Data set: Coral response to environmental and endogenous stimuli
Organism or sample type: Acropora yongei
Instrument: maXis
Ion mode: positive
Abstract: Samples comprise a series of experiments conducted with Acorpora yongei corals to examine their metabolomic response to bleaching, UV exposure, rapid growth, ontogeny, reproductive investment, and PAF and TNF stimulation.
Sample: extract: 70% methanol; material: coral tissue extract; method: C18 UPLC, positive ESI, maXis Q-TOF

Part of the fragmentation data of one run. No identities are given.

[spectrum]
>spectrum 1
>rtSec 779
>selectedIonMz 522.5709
M/Z	RelativeIntensity [%]
157.813	60
158.970	65
200.964	69
201.965	69
202.999	100
222.128	63
226.960	85
234.925	63
255.130	62
275.091	79
317.219	78
352.912	56
352.987	66
373.981	84
385.189	40
434.893	49
450.267	63
491.311	43

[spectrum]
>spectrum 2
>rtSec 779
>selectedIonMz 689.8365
M/Z	RelativeIntensity [%]
158.972	29
159.973	18
216.933	19
226.965	100
294.959	20
336.948	17
350.088	21
362.947	28
401.951	22
420.909	49
430.934	28
488.898	30
537.956	17
605.918	20
609.912	18
634.906	27
678.905	18
687.473	21

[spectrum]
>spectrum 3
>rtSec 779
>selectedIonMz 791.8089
M/Z	RelativeIntensity [%]
129.989	18
158.972	28
174.961	18
200.965	19
217.087	17
226.964	100
330.000	20
350.289	20
362.949	17
421.399	20
430.930	25
433.400	19
497.840	19
498.915	18
572.201	19
634.908	17
676.910	21
774.879	16

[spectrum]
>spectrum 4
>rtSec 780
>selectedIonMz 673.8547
M/Z	RelativeIntensity [%]
158.970	22
174.948	16
179.132	16
200.964	100
202.039	14
226.963	62
242.934	23
244.934	17
265.977	70
294.958	17
336.948	67
362.937	23
375.958	15
393.321	24
404.930	14
430.938	17
551.249	15
556.917	17

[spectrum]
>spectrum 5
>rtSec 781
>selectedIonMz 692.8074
M/Z	RelativeIntensity [%]
135.013	11
158.967	23
216.929	40
217.941	12
226.960	100
227.962	13
242.938	12
268.975	12
284.935	13
285.126	15
294.946	13
319.263	12
336.934	25
352.905	11
362.942	18
393.299	14
404.932	15
405.926	13

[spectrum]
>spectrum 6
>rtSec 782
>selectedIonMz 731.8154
M/Z	RelativeIntensity [%]
140.972	13
158.980	13
200.974	12
226.974	100
242.952	12
256.977	12
265.989	15
294.967	27
353.023	14
362.960	17
425.929	13
430.952	17
446.946	16
462.917	14
488.918	14
527.056	17
566.962	15
729.566	14

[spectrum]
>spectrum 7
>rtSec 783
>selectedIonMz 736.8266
M/Z	RelativeIntensity [%]
158.987	8
226.988	100
243.979	12
294.981	14
337.993	9
362.984	55
393.290	8
394.955	13
430.987	46
431.992	7
462.958	8
491.958	8
498.981	16
530.982	7
566.979	17
634.974	9
702.971	14
734.028	7

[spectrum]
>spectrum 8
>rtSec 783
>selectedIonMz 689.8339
M/Z	RelativeIntensity [%]
226.988	100
266.004	19
294.989	19
336.982	27
352.961	27
362.989	32
404.983	20
420.954	33
430.983	25
472.981	21
488.962	22
498.985	29
538.987	13
540.973	13
541.045	12
603.495	15
608.986	17
687.713	14

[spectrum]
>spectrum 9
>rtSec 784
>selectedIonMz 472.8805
M/Z	RelativeIntensity [%]
91.994	22
130.005	32
131.016	20
135.024	16
147.028	19
158.991	57
174.965	21
198.011	21
200.984	100
226.991	16
271.182	20
289.197	26
297.198	26
331.112	26
369.436	15
415.340	20
441.308	17
470.824	29

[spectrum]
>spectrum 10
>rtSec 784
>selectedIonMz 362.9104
M/Z	RelativeIntensity [%]
90.993	20
104.988	9
135.125	10
158.990	100
159.046	10
159.995	14
185.080	10
204.055	10
217.082	11
226.990	60
227.996	10
230.098	58
232.094	39
233.094	12
240.091	25
242.095	37
346.261	11
361.226	11

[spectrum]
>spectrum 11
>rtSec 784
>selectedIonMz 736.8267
M/Z	RelativeIntensity [%]
158.990	43
226.988	100
228.987	6
294.990	9
362.986	36
391.389	5
408.359	5
430.983	34
472.968	5
498.982	23
499.994	5
522.680	7
537.273	5
566.987	11
634.979	16
636.025	5
636.980	5
702.982	15

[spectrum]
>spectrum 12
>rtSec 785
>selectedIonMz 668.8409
M/Z	RelativeIntensity [%]
136.133	6
158.988	20
200.985	5
226.988	100
227.993	11
260.939	6
294.991	15
362.986	57
363.987	6
425.970	5
430.985	62
431.985	8
432.989	5
498.985	23
499.980	9
566.983	31
634.984	6
635.052	5

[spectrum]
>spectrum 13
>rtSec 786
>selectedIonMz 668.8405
M/Z	RelativeIntensity [%]
158.980	29
226.973	100
227.975	3
228.977	3
294.967	17
310.941	4
331.260	4
362.961	50
363.962	8
394.935	5
430.955	47
431.960	7
432.959	6
498.953	23
566.942	28
567.945	6
634.934	10
635.945	4

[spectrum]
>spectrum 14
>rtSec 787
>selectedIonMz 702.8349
M/Z	RelativeIntensity [%]
158.970	13
226.958	100
227.961	5
294.948	12
362.937	32
430.926	17

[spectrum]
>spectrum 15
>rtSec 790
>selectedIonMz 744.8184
M/Z	RelativeIntensity [%]
158.963	33
200.952	91
226.948	64
242.925	22
281.333	14
294.935	15
336.927	100
362.926	42
378.893	19
404.913	24
430.915	20
446.886	16
472.900	16
498.899	18
511.929	14
540.881	21
582.872	16
634.884	15

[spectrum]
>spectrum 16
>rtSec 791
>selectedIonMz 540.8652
M/Z	RelativeIntensity [%]
132.967	5
158.963	10
161.071	4
177.035	5
200.952	100
201.955	6
226.951	26
227.952	4
242.924	7
242.945	5
246.949	4
269.951	5
310.924	9
336.931	4
389.810	4
449.997	4
453.173	4
523.030	4

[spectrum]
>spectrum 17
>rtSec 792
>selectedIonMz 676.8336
M/Z	RelativeIntensity [%]
158.964	12
174.938	6
200.952	100
226.950	33
242.922	17
268.939	10
303.894	7
307.952	6
308.893	6
310.926	7
335.924	7
336.927	46
360.902	6
362.926	8
398.050	6
404.913	30
424.882	6
498.893	7

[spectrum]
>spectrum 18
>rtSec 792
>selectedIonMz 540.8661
M/Z	RelativeIntensity [%]
106.950	8
129.987	7
146.979	7
156.948	7
158.963	40
193.089	8
200.952	100
200.983	8
201.959	7
221.941	7
226.953	52
228.954	8
242.930	7
254.875	8
283.263	8
378.903	9
446.913	10
539.258	7

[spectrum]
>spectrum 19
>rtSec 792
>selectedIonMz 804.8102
M/Z	RelativeIntensity [%]
158.964	22
174.941	12
226.951	100
227.952	10
242.918	13
243.944	9
292.907	9
294.943	9
362.926	35
363.936	12
430.914	42
498.898	14
566.889	10
602.861	14
634.867	20
634.874	14
702.858	12
770.867	18

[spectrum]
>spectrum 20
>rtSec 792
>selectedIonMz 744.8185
M/Z	RelativeIntensity [%]
158.964	31
200.951	69
226.951	52
242.923	23
243.929	13
336.926	100
362.925	19
378.918	18
404.915	55
405.911	15
430.917	15
431.913	11
442.859	14
472.902	20
473.911	20
566.889	11
582.886	20
718.864	10

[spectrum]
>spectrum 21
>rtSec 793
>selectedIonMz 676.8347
M/Z	RelativeIntensity [%]
135.001	12
158.966	20
200.950	27
226.950	33
242.923	14
244.920	11
328.320	14
336.925	100
362.928	25
401.944	11
404.914	58
430.913	14
469.941	11
472.902	36
496.857	15
498.911	12
540.886	18
674.306	13

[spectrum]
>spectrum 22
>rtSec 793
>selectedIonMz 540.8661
M/Z	RelativeIntensity [%]
135.000	9
158.962	26
174.954	7
200.950	100
201.955	12
206.942	8
225.112	10
226.844	7
226.948	27
255.109	8
264.916	7
266.911	7
294.871	8
310.931	7
362.925	7
378.916	9
428.908	7
440.890	7

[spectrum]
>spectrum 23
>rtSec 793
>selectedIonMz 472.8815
M/Z	RelativeIntensity [%]
135.004	22
168.934	41
172.088	22
200.844	10
200.951	100
220.933	18
222.934	16
226.946	37
242.915	16
242.950	19
268.126	18
292.912	27
320.250	17
330.889	16
334.887	13
384.866	20
410.936	17
468.759	13

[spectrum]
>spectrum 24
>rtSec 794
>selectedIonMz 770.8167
M/Z	RelativeIntensity [%]
106.953	7
158.964	12
200.949	7
226.950	100
242.923	9
253.108	8
289.925	10
294.935	18
304.897	7
362.927	32
418.875	8
424.896	13
424.911	10
428.900	10
430.911	33
431.925	7
434.849	8
566.907	10

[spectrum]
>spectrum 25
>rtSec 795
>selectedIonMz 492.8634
M/Z	RelativeIntensity [%]
140.957	25
158.966	64
195.060	12
197.077	13
206.042	18
220.860	14
220.932	100
220.972	12
221.933	12
228.954	13
256.912	13
278.882	13
288.922	82
289.924	18
304.900	12
361.908	12
380.829	14
426.814	12

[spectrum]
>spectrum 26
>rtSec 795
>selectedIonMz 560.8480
M/Z	RelativeIntensity [%]
90.979	11
158.963	17
200.926	8
216.920	9
220.933	55
220.969	8
223.920	8
226.951	15
239.944	10
262.918	8
288.921	100
289.902	8
318.909	8
330.913	9
366.903	8
418.878	11
424.894	13
476.835	9

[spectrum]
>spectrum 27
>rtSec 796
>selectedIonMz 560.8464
M/Z	RelativeIntensity [%]
158.965	19
174.942	18
216.921	18
220.933	100
226.949	16
288.922	100
289.936	19
292.114	17
300.921	18
327.256	15
362.894	21
371.865	17
408.881	16
423.823	16
462.894	18
478.921	19
510.801	20
510.878	16

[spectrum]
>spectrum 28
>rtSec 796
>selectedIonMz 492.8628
M/Z	RelativeIntensity [%]
90.978	15
158.964	12
179.120	14
204.955	16
214.921	13
220.933	100
221.944	25
226.944	12
236.924	15
237.160	16
248.965	16
262.925	14
278.889	15
288.922	69
336.811	14
395.854	14
412.833	12
491.302	24

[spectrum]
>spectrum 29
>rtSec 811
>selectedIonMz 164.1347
M/Z	RelativeIntensity [%]
120.077	16
134.100	20
135.102	100
136.105	52
140.026	31
148.119	23
149.118	5
